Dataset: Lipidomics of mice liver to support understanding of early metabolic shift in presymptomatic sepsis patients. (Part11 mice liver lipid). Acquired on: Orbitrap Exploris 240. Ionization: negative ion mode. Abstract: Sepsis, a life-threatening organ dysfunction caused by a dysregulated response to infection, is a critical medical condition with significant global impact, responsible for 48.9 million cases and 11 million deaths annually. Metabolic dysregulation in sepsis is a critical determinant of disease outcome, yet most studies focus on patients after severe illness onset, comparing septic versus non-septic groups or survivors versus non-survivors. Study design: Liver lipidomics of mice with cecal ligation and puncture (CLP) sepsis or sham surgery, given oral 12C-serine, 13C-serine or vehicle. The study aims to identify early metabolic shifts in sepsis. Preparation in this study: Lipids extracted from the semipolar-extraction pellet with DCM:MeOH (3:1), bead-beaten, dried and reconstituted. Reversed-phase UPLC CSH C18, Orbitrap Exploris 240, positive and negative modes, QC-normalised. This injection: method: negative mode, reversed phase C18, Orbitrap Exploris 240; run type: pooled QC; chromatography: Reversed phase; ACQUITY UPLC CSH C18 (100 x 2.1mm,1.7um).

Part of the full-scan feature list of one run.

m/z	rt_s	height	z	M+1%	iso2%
739.156	249	6.7e5	1	62	46
776.498	251	1.9e6	1	45	15
743.139	264	1.2e6	1	69	52
769.502	266	1.3e6	1	45	11
755.096	266	2.8e6	1	61	44
763.992	266	7.5e5	1	56	103
727.101	266	5.7e5	1	64	51
654.302	267	6.3e5	1	29	7
564.344	269	7.0e5	1	37	9
202.079	284	2.2e6	1	12	-
873.159	285	1.5e7	1	75	65
803.196	285	9.9e6	1	77	61
239.060	285	7.8e6	-	-	-
793.167	285	3.2e6	1	66	91
223.028	285	3.1e6	-	-	-
313.078	285	1.5e6	1	21	18
240.058	285	1.0e6	1	15	-
387.097	285	9.1e5	-	-	-
241.056	285	8.0e5	-	-	-
820.186	285	7.5e5	1	66	48
923.142	285	6.0e5	1	74	62
884.053	287	3.5e6	1	66	48
892.084	287	2.8e6	1	73	80
882.055	287	2.7e6	1	77	-
902.115	287	1.1e6	1	82	64
920.029	287	5.8e5	1	51	50
654.302	288	5.5e5	-	-	-
819.517	291	5.6e5	1	52	15
789.144	295	1.6e6	1	69	58
743.139	295	1.1e6	1	65	59
671.099	295	1.1e6	1	63	52
905.113	295	9.9e5	1	78	63
920.595	297	7.0e5	1	51	15
695.130	309	2.0e6	1	54	38
778.514	310	1.4e6	1	46	16
881.518	310	2.0e6	1	55	17
769.502	312	6.3e5	1	45	-
904.599	316	1.3e6	1	53	16
859.107	317	2.0e6	1	70	61
878.032	317	7.4e5	1	85	94
